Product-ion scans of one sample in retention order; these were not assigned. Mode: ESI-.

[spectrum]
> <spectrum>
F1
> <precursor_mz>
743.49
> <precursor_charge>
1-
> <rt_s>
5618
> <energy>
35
(255.23,6)
(257.43,3)
(277.10,4)
(278.20,7)
(280.23,7)
(414.29,5)
(415.26,3)
(416.59,3)
(465.19,3)
(466.21,5)
(488.27,3)
(507.31,21)
(508.34,68)
(509.38,42)
(541.75,3)
(680.99,100)
(699.14,5)
(701.24,10)
(723.20,3)
(724.88,6)
(726.92,12)
(727.99,7)

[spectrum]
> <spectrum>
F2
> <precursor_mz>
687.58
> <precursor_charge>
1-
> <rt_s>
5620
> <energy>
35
(286.10,2)
(395.73,4)
(439.27,2)
(464.27,2)
(558.23,2)
(641.14,18)
(641.75,100)
(643.11,2)
(643.86,7)
(651.33,2)
(668.21,3)
(668.81,2)
(669.48,6)
(670.34,3)
(671.39,3)

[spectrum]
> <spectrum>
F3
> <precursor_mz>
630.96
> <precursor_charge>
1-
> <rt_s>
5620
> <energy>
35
(268.98,9)
(281.03,17)
(331.05,28)
(369.17,24)
(381.19,30)
(430.94,17)
(467.26,10)
(503.37,11)
(554.01,13)
(567.17,24)
(571.09,16)
(577.04,9)
(584.12,27)
(586.32,14)
(587.50,37)
(594.00,13)
(595.33,9)
(611.11,22)
(612.31,100)
(613.36,53)
(614.31,13)
(630.99,13)

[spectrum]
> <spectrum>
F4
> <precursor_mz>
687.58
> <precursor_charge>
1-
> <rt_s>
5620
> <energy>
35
(263.36,2)
(353.65,2)
(382.25,2)
(412.26,3)
(537.27,2)
(608.30,2)
(628.78,4)
(642.63,100)
(644.30,9)
(645.26,3)
(650.39,3)
(658.47,2)
(665.91,3)
(667.95,3)
(669.07,4)
(670.82,4)
(671.77,12)
(673.81,3)

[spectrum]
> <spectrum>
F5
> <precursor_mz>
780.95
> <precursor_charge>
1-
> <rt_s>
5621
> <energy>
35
(280.86,8)
(319.01,7)
(355.42,12)
(377.51,15)
(430.98,17)
(529.14,8)
(580.98,8)
(606.79,6)
(622.15,5)
(638.08,11)
(679.85,6)
(691.17,7)
(713.02,7)
(719.22,6)
(722.81,7)
(726.74,8)
(734.51,15)
(736.70,17)
(742.32,8)
(753.71,8)
(762.47,100)
(763.54,7)

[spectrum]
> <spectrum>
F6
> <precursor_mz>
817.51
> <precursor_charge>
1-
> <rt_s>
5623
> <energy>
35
(345.13,2)
(517.96,2)
(537.33,100)
(538.39,10)
(555.45,4)
(561.27,37)
(562.43,2)
(749.73,2)
(773.43,3)
(774.12,3)
(779.18,3)
(797.05,3)
(798.30,2)

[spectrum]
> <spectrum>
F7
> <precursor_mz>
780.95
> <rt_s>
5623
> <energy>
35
(256.33,5)
(268.83,7)
(280.93,5)
(329.38,5)
(331.17,15)
(381.06,7)
(411.33,5)
(417.46,5)
(419.14,6)
(431.10,5)
(469.30,6)
(580.93,6)
(590.44,5)
(662.55,9)
(667.19,7)
(719.45,7)
(734.03,8)
(734.86,10)
(736.98,15)
(760.92,9)
(762.45,100)
(763.61,35)

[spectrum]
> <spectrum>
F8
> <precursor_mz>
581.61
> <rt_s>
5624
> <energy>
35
(268.95,8)
(281.07,6)
(331.05,18)
(380.99,13)
(382.17,7)
(421.69,8)
(427.54,6)
(495.46,9)
(507.69,7)
(513.04,8)
(517.69,9)
(519.29,20)
(521.27,24)
(523.51,12)
(535.35,9)
(537.46,19)
(538.37,8)
(545.35,12)
(561.32,6)
(563.44,100)
(564.34,8)
(581.25,7)

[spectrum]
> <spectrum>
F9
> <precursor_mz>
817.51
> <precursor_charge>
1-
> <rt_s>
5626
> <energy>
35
(255.34,2)
(300.66,2)
(476.04,3)
(486.29,3)
(537.29,100)
(538.41,9)
(555.21,3)
(561.27,57)
(562.31,4)
(579.41,3)
(713.73,3)
(773.03,3)
(789.40,3)
(799.30,5)
(809.77,3)

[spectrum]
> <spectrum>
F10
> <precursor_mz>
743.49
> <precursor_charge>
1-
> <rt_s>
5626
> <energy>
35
(277.32,4)
(278.15,3)
(279.29,8)
(281.43,5)
(323.53,3)
(412.42,4)
(413.35,9)
(414.24,9)
(415.48,5)
(507.26,12)
(508.23,52)
(509.25,45)
(587.16,3)
(655.36,5)
(680.92,100)
(682.20,3)
(698.74,4)
(711.75,3)
(717.56,4)
(724.71,7)
(726.49,6)
(727.69,6)

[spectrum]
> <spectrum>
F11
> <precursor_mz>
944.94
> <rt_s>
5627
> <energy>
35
(760.85,4)
(880.86,100)
(901.03,8)
(926.46,5)

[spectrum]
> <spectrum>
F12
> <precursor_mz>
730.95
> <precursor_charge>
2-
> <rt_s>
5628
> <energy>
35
(255.37,23)
(268.97,30)
(281.16,15)
(293.27,24)
(319.00,18)
(325.26,100)
(331.07,32)
(381.04,22)
(419.14,16)
(431.26,23)
(463.22,20)
(476.33,21)
(481.10,51)
(483.33,16)
(530.77,14)
(658.72,16)
(683.87,15)
(687.30,19)
(711.25,17)
(712.67,98)
(714.65,20)
(732.47,18)

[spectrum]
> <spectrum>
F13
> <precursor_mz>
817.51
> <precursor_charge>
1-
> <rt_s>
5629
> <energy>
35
(279.36,2)
(283.05,2)
(416.95,2)
(537.36,100)
(538.31,5)
(541.29,3)
(561.36,52)
(562.38,8)
(682.19,3)
(797.11,2)
(798.66,5)

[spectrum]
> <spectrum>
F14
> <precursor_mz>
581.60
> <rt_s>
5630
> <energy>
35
(268.97,18)
(281.03,12)
(331.07,12)
(489.67,7)
(493.35,11)
(495.27,7)
(505.54,12)
(513.01,29)
(519.30,6)
(521.22,24)
(523.40,7)
(535.68,15)
(536.48,6)
(537.47,44)
(543.60,8)
(545.38,11)
(547.53,6)
(560.97,17)
(562.69,11)
(563.49,100)
(564.36,9)
(565.39,6)

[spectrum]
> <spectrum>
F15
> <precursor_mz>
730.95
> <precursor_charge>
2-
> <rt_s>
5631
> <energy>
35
(255.21,77)
(281.09,25)
(293.17,30)
(325.24,100)
(331.23,13)
(380.47,11)
(381.33,18)
(384.40,12)
(480.49,10)
(481.32,16)
(494.34,21)
(499.85,15)
(568.34,13)
(596.43,10)
(630.20,14)
(662.89,16)
(668.48,18)
(687.88,10)
(694.35,19)
(712.47,26)
(713.51,27)
(730.58,17)

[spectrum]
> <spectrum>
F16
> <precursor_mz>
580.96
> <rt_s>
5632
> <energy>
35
(269.15,18)
(280.97,20)
(319.17,12)
(340.46,15)
(381.05,57)
(412.12,13)
(465.44,18)
(490.17,17)
(491.23,13)
(494.44,14)
(513.00,51)
(520.57,17)
(521.46,20)
(522.57,21)
(523.47,18)
(527.59,20)
(534.53,24)
(535.60,26)
(537.28,45)
(544.32,17)
(562.59,100)
(563.56,96)

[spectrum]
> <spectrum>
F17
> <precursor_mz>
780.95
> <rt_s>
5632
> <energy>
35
(280.84,11)
(330.98,11)
(380.95,10)
(450.20,6)
(454.22,6)
(522.44,6)
(526.51,8)
(530.85,9)
(537.48,8)
(580.45,7)
(581.06,7)
(664.12,8)
(668.30,6)
(692.47,6)
(697.02,6)
(734.86,15)
(738.35,8)
(748.63,6)
(755.11,9)
(761.32,9)
(762.63,100)
(780.77,10)

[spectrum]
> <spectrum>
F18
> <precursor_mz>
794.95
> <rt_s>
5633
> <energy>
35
(731.01,100)
(748.54,12)
(776.52,3)

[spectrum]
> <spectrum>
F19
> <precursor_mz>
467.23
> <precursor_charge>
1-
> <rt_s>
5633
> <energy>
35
(405.49,4)
(423.47,7)
(431.16,2)
(449.23,100)
(450.27,26)
(451.30,4)

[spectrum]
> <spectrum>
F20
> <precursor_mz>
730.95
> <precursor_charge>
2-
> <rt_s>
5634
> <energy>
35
(219.07,21)
(255.38,48)
(281.04,22)
(293.18,52)
(318.98,11)
(325.33,100)
(331.19,42)
(379.57,17)
(381.20,52)
(481.00,53)
(531.11,38)
(581.28,15)
(643.55,14)
(662.39,23)
(665.45,14)
(673.83,23)
(684.63,22)
(686.44,19)
(700.95,24)
(710.98,20)
(712.05,41)
(712.85,21)

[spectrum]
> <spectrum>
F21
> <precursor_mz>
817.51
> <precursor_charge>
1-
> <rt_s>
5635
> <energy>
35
(279.42,12)
(281.22,7)
(340.50,5)
(450.73,4)
(537.32,94)
(538.41,100)
(539.54,17)
(557.79,4)
(561.32,59)
(562.41,45)
(563.51,21)
(728.33,5)
(755.52,8)
(758.97,7)
(764.21,5)
(768.50,8)
(771.88,16)
(774.51,9)
(778.17,5)
(782.67,15)
(799.20,6)
(800.18,19)

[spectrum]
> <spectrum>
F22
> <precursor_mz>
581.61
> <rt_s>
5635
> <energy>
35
(281.02,16)
(331.21,14)
(381.12,8)
(383.18,6)
(431.32,8)
(449.41,7)
(456.19,9)
(483.45,7)
(505.52,15)
(519.53,9)
(521.39,20)
(523.29,8)
(533.18,7)
(535.20,16)
(536.01,10)
(537.52,41)
(538.84,8)
(545.44,19)
(546.57,7)
(547.47,25)
(563.45,100)
(564.38,17)

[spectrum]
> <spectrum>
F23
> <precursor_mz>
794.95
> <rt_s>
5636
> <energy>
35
(538.30,3)
(730.95,100)
(748.45,18)
(751.11,2)
(774.67,5)
(776.46,6)

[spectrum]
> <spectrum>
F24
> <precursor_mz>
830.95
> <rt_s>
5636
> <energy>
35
(255.32,44)
(277.44,24)
(369.16,28)
(381.17,49)
(429.03,22)
(531.23,27)
(552.33,25)
(553.43,90)
(611.57,41)
(630.89,59)
(702.37,17)
(746.87,29)
(758.52,21)
(769.44,21)
(770.61,46)
(772.06,39)
(776.67,23)
(787.27,100)
(790.78,18)
(812.04,26)
(813.22,71)
(813.85,19)

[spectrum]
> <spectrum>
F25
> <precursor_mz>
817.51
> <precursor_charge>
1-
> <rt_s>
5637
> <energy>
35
(537.37,100)
(538.33,69)
(539.14,9)
(561.34,36)
(562.36,38)
(574.25,3)
(579.35,4)
(719.43,3)
(728.80,6)
(730.66,3)
(750.27,3)
(755.70,4)
(756.87,7)
(758.39,3)
(768.65,4)
(771.74,15)
(772.43,11)
(774.55,7)
(782.42,4)
(797.85,5)
(799.08,6)
(800.21,14)

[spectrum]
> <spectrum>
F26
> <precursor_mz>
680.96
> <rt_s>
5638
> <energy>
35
(279.29,10)
(281.27,46)
(331.10,24)
(334.82,9)
(355.23,14)
(381.15,50)
(413.13,10)
(508.95,10)
(548.49,11)
(592.72,12)
(596.55,22)
(613.22,22)
(618.51,14)
(620.52,23)
(621.41,21)
(622.96,11)
(636.52,18)
(640.69,35)
(644.46,10)
(661.19,20)
(662.48,100)
(663.45,43)

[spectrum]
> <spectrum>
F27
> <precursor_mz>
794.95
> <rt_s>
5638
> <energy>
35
(445.22,3)
(536.78,2)
(538.42,2)
(730.98,100)
(748.46,29)
(751.08,3)
(775.01,7)
(776.70,4)

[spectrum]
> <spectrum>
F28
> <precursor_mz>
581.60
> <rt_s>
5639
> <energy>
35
(331.15,16)
(339.58,8)
(353.54,8)
(381.13,19)
(410.28,9)
(465.36,8)
(467.41,11)
(496.53,8)
(503.54,9)
(507.42,9)
(512.97,19)
(519.68,15)
(523.42,13)
(534.86,10)
(535.60,9)
(537.47,21)
(545.14,12)
(547.71,7)
(551.46,7)
(561.19,13)
(563.47,100)
(564.50,11)

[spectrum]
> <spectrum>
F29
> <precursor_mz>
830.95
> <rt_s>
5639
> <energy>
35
(241.04,17)
(255.27,45)
(281.04,26)
(297.10,23)
(313.45,32)
(391.02,42)
(441.31,14)
(481.45,17)
(553.42,31)
(569.11,17)
(575.46,17)
(577.14,19)
(631.09,15)
(727.01,17)
(770.51,100)
(776.13,33)
(784.68,13)
(787.84,16)
(802.14,20)
(810.96,25)
(812.62,16)
(815.87,16)

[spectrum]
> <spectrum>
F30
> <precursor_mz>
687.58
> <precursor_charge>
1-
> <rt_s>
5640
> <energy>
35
(343.09,3)
(423.06,3)
(513.31,3)
(641.65,100)
(643.89,4)
(667.04,5)
(668.12,2)
(669.48,8)
(670.35,2)
(670.99,2)

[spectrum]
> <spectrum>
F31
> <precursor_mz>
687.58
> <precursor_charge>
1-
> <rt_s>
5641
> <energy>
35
(292.35,2)
(316.00,5)
(325.44,5)
(431.42,2)
(465.33,4)
(537.16,3)
(556.68,2)
(627.34,2)
(629.82,5)
(642.10,26)
(642.72,100)
(643.81,2)
(645.41,4)
(648.84,3)
(652.02,2)
(652.81,3)
(668.77,13)
(670.28,9)
(671.22,4)
(673.12,2)

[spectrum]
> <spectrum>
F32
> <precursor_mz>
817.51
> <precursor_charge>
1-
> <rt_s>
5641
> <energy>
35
(239.16,5)
(281.37,4)
(313.21,3)
(387.18,4)
(537.38,70)
(538.44,100)
(539.50,10)
(540.59,3)
(561.18,30)
(562.43,53)
(563.54,7)
(620.17,3)
(631.93,3)
(677.00,5)
(695.48,3)
(699.21,3)
(744.54,9)
(757.03,3)
(772.01,22)
(774.28,8)
(778.92,11)
(800.17,21)

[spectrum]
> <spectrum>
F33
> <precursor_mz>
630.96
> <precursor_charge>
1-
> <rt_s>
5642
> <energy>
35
(219.05,16)
(253.01,14)
(281.14,73)
(304.21,15)
(330.95,67)
(342.05,13)
(381.30,24)
(417.24,13)
(538.50,18)
(558.56,31)
(563.53,31)
(571.46,36)
(578.61,13)
(585.20,39)
(586.59,18)
(587.38,23)
(600.54,23)
(611.12,53)
(612.42,100)
(613.08,62)
(613.72,25)
(622.52,50)

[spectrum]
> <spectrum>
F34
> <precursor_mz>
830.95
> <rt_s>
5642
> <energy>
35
(240.96,50)
(255.24,37)
(359.28,39)
(391.49,76)
(430.99,58)
(456.39,60)
(504.68,58)
(551.60,32)
(553.35,91)
(561.34,60)
(571.40,29)
(575.13,59)
(577.74,51)
(585.35,30)
(744.70,36)
(759.62,39)
(770.38,100)
(784.58,77)
(787.03,46)
(790.83,38)
(810.94,96)
(813.45,57)

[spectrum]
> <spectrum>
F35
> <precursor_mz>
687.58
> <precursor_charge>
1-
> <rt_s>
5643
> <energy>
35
(432.22,3)
(587.53,2)
(595.38,2)
(601.46,2)
(623.41,4)
(641.12,13)
(641.73,100)
(643.44,2)
(644.14,2)
(651.25,3)
(667.09,7)
(668.13,3)
(669.23,3)
(670.16,3)
(671.53,4)

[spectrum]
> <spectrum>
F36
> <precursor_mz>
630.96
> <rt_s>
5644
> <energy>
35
(272.28,27)
(281.04,100)
(313.46,14)
(331.00,43)
(359.20,15)
(380.89,69)
(431.35,16)
(450.34,21)
(480.83,19)
(560.61,18)
(567.22,17)
(568.72,24)
(569.32,23)
(584.14,15)
(585.26,19)
(587.28,37)
(593.47,37)
(603.75,17)
(610.96,77)
(612.48,74)
(613.76,41)
(631.18,16)

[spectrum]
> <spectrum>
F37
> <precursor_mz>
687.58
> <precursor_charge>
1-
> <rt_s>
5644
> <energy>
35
(269.20,5)
(433.14,3)
(480.42,2)
(517.50,2)
(540.07,2)
(561.02,3)
(581.13,4)
(601.40,3)
(626.49,4)
(642.72,100)
(644.21,4)
(650.73,3)
(669.17,5)
(670.92,5)

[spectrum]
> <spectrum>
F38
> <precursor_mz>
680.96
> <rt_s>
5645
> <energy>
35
(271.26,34)
(279.32,37)
(319.27,36)
(331.12,29)
(351.36,37)
(381.02,85)
(431.19,44)
(507.88,24)
(530.05,28)
(538.45,25)
(580.07,38)
(585.48,31)
(592.70,27)
(595.06,50)
(601.65,28)
(613.16,29)
(636.80,63)
(644.53,36)
(651.59,33)
(661.27,56)
(662.84,100)
(665.82,32)

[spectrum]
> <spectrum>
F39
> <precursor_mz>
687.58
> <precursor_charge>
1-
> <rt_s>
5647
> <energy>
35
(386.32,2)
(473.92,2)
(483.33,4)
(608.33,4)
(627.27,3)
(629.37,3)
(641.56,100)
(643.39,6)
(655.86,2)
(666.91,5)
(668.19,5)
(669.08,5)

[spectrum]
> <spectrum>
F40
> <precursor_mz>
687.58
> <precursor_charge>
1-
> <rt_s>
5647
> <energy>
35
(391.07,2)
(405.85,2)
(406.98,2)
(448.37,2)
(537.07,2)
(600.11,3)
(616.29,3)
(619.99,3)
(628.38,3)
(642.73,100)
(644.28,7)
(653.39,6)
(654.73,2)
(668.90,3)
(670.33,10)
(678.86,3)

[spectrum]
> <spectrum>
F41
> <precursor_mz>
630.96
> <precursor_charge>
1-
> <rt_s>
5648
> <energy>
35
(279.52,21)
(281.09,34)
(331.22,54)
(355.39,14)
(431.11,17)
(457.61,12)
(458.51,13)
(503.18,13)
(516.69,14)
(519.85,15)
(523.31,20)
(526.22,16)
(554.45,21)
(584.71,44)
(587.70,47)
(588.71,31)
(589.79,26)
(597.29,16)
(603.17,19)
(610.99,100)
(612.12,84)
(613.10,97)

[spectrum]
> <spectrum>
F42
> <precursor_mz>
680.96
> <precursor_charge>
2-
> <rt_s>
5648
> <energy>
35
(275.32,12)
(279.16,23)
(281.08,16)
(331.10,32)
(381.17,17)
(419.41,11)
(443.79,9)
(466.79,12)
(496.35,20)
(549.41,9)
(602.66,9)
(613.00,33)
(620.32,15)
(621.32,11)
(626.11,11)
(634.67,8)
(641.18,9)
(644.89,18)
(661.14,20)
(662.75,100)
(663.88,26)
(680.91,16)

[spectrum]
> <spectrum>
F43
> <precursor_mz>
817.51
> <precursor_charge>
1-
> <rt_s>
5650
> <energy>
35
(520.40,3)
(537.32,100)
(538.39,13)
(555.30,6)
(561.38,61)
(562.33,4)
(651.57,2)
(749.47,2)
(773.62,5)
(781.09,6)
(799.15,5)

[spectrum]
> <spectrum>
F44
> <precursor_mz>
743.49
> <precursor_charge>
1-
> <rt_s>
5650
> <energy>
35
(255.42,7)
(277.30,8)
(278.19,5)
(279.37,8)
(280.73,7)
(413.47,6)
(414.35,4)
(415.40,8)
(465.46,4)
(483.26,4)
(506.61,7)
(507.35,16)
(508.32,55)
(509.38,46)
(587.43,4)
(635.55,4)
(681.05,100)
(699.37,7)
(701.29,4)
(711.50,3)
(725.14,7)
(727.45,9)

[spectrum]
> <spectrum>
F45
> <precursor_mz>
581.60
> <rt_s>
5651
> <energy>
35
(168.94,15)
(280.85,24)
(331.06,21)
(355.64,7)
(380.93,8)
(465.33,12)
(507.30,8)
(507.91,8)
(513.08,9)
(519.54,19)
(521.23,36)
(522.37,17)
(523.72,8)
(534.19,9)
(535.30,9)
(536.13,7)
(537.40,22)
(547.44,8)
(560.90,8)
(562.81,39)
(563.53,100)
(564.30,19)

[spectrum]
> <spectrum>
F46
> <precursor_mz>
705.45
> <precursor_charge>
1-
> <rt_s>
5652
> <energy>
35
(267.26,3)
(277.26,77)
(279.28,100)
(393.24,3)
(445.21,13)
(447.26,9)
(476.02,2)
(550.18,2)
(605.51,2)
(609.23,2)
(619.35,3)
(643.86,2)
(644.96,4)
(653.60,3)
(660.44,3)
(661.05,6)
(663.52,5)
(679.82,3)
(687.16,4)
(688.70,16)
(689.70,15)

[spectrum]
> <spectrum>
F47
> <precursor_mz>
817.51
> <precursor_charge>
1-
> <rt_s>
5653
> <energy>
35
(507.24,4)
(537.34,100)
(538.46,15)
(541.35,2)
(561.39,54)
(562.42,7)
(579.36,2)
(580.30,5)
(701.81,2)
(743.63,3)
(755.39,7)
(773.71,5)
(783.24,3)
(798.87,3)

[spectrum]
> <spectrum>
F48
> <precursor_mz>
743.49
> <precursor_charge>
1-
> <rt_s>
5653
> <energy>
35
(255.22,3)
(256.30,3)
(257.53,3)
(278.21,6)
(279.27,5)
(280.12,3)
(281.33,7)
(413.99,14)
(415.36,4)
(425.42,2)
(433.65,2)
(483.35,4)
(507.67,25)
(508.37,37)
(509.39,35)
(613.46,3)
(681.03,100)
(685.65,4)
(687.22,6)
(725.10,6)
(726.26,2)
(727.52,7)

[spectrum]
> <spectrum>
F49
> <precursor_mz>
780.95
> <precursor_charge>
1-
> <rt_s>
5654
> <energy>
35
(269.12,11)
(280.98,20)
(381.09,21)
(438.46,12)
(524.69,27)
(564.59,11)
(565.39,12)
(575.51,12)
(578.86,16)
(607.53,25)
(630.79,10)
(637.42,14)
(689.61,12)
(695.08,15)
(701.20,19)
(720.53,37)
(721.30,25)
(735.35,10)
(737.48,15)
(740.80,15)
(762.61,100)
(763.59,29)

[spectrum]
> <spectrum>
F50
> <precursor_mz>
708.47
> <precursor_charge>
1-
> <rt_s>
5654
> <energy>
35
(277.30,70)
(278.50,59)
(279.35,100)
(280.25,39)
(415.35,6)
(436.09,7)
(445.38,15)
(446.40,11)
(447.57,14)
(470.45,8)
(537.52,6)
(577.94,7)
(621.71,6)
(647.85,13)
(662.23,8)
(663.27,9)
(664.25,12)
(677.81,6)
(679.77,9)
(689.76,44)
(690.46,12)
(693.48,12)

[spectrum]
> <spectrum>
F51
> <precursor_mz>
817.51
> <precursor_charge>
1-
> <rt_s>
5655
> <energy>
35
(537.27,100)
(538.21,8)
(555.37,4)
(561.36,41)
(562.42,8)
(771.09,3)
(773.54,4)
(779.00,2)
(781.78,4)
(817.59,2)

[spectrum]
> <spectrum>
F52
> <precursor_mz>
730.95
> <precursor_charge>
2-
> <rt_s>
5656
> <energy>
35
(219.00,14)
(255.27,23)
(269.13,14)
(275.25,14)
(281.05,23)
(293.30,30)
(325.30,100)
(331.02,25)
(381.04,36)
(415.31,16)
(423.35,8)
(431.15,9)
(531.00,9)
(618.24,8)
(670.73,15)
(673.19,21)
(685.01,8)
(687.13,12)
(695.53,9)
(712.93,66)
(713.78,28)
(714.67,17)

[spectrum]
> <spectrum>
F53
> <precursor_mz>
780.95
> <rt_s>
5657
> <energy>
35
(318.89,9)
(331.13,7)
(381.10,24)
(412.51,9)
(466.56,14)
(495.20,7)
(570.34,11)
(584.87,7)
(611.46,7)
(645.59,11)
(664.54,7)
(691.52,8)
(720.64,20)
(723.72,7)
(734.06,9)
(734.88,7)
(737.16,16)
(738.92,22)
(741.12,17)
(759.59,10)
(761.29,41)
(762.44,100)

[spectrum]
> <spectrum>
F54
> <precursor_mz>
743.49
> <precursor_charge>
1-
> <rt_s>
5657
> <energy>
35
(255.23,4)
(256.24,5)
(277.52,6)
(279.40,7)
(280.45,5)
(413.33,11)
(414.29,14)
(507.30,32)
(508.27,43)
(509.25,41)
(615.44,3)
(677.28,5)
(681.00,100)
(699.86,4)
(701.08,3)
(703.36,3)
(705.08,3)
(709.52,4)
(724.77,6)
(725.82,6)
(728.02,8)
(740.11,3)

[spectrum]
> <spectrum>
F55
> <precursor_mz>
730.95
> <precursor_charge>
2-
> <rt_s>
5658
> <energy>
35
(241.14,13)
(255.42,25)
(280.99,20)
(293.14,28)
(325.23,100)
(330.95,32)
(343.11,10)
(380.86,44)
(419.02,14)
(423.43,11)
(481.01,13)
(531.03,13)
(658.09,11)
(662.04,12)
(662.91,13)
(672.73,17)
(674.88,15)
(684.91,17)
(704.47,12)
(710.22,12)
(710.87,16)
(713.25,32)

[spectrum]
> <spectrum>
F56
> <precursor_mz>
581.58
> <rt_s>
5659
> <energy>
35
(331.13,8)
(381.08,12)
(405.04,5)
(411.50,4)
(423.51,4)
(435.39,10)
(451.69,5)
(465.61,9)
(491.43,4)
(507.48,7)
(512.82,19)
(519.27,5)
(520.03,5)
(521.43,10)
(535.19,20)
(537.28,25)
(538.68,11)
(545.07,19)
(553.76,5)
(563.45,100)
(564.56,6)
(581.60,6)

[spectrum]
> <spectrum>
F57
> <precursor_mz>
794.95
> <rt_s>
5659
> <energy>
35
(731.00,100)
(748.42,22)
(775.01,2)
(776.48,3)
(777.34,2)

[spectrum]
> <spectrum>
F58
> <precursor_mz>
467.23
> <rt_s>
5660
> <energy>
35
(405.52,4)
(409.39,4)
(423.34,4)
(448.63,8)
(449.30,100)
(450.39,27)
(451.25,3)

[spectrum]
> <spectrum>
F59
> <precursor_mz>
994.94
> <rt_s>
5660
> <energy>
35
(440.19,4)
(543.56,5)
(550.39,6)
(696.17,4)
(699.88,3)
(809.44,6)
(892.13,15)
(908.64,7)
(931.03,100)
(934.43,7)
(950.90,35)
(958.50,8)
(974.73,22)
(976.54,13)
(977.37,6)
(978.90,7)

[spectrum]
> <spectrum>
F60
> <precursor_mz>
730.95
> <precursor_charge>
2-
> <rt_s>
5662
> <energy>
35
(255.35,19)
(268.96,34)
(281.01,65)
(293.28,89)
(319.13,34)
(325.34,90)
(331.01,62)
(368.91,23)
(380.97,41)
(431.15,19)
(531.02,73)
(617.37,24)
(643.29,23)
(684.49,27)
(686.61,23)
(687.62,23)
(707.31,34)
(710.04,30)
(712.48,100)
(713.54,86)
(715.87,33)
(1013.33,20)

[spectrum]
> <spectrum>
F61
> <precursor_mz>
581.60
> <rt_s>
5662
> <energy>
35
(280.92,24)
(319.16,13)
(331.23,18)
(381.10,14)
(423.29,9)
(433.12,8)
(469.32,11)
(493.47,21)
(502.89,13)
(507.44,17)
(519.31,30)
(521.57,32)
(523.39,23)
(525.18,8)
(535.44,14)
(537.42,49)
(539.72,9)
(543.35,9)
(545.49,10)
(547.54,9)
(563.51,100)
(581.25,11)

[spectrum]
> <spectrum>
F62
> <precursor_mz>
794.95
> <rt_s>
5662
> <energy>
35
(539.34,2)
(731.00,100)
(734.76,4)
(736.51,2)
(748.49,25)
(750.66,5)
(751.63,2)
(766.91,2)
(774.98,5)
(776.59,3)
(777.71,2)

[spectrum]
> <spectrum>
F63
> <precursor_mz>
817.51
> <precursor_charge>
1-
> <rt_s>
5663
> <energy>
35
(255.69,7)
(425.50,4)
(537.30,99)
(538.30,100)
(555.57,7)
(561.41,49)
(562.29,26)
(563.26,16)
(580.11,6)
(688.32,4)
(713.31,5)
(718.32,6)
(732.28,3)
(734.46,4)
(744.03,3)
(772.11,25)
(774.13,10)
(778.19,3)
(791.07,8)
(797.91,18)
(799.12,8)
(800.70,27)

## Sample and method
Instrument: LTQ-FT (Thermo Fisher Scientific)
Sample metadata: blank or medium control
Dataset: LC-MS analysis of parsley
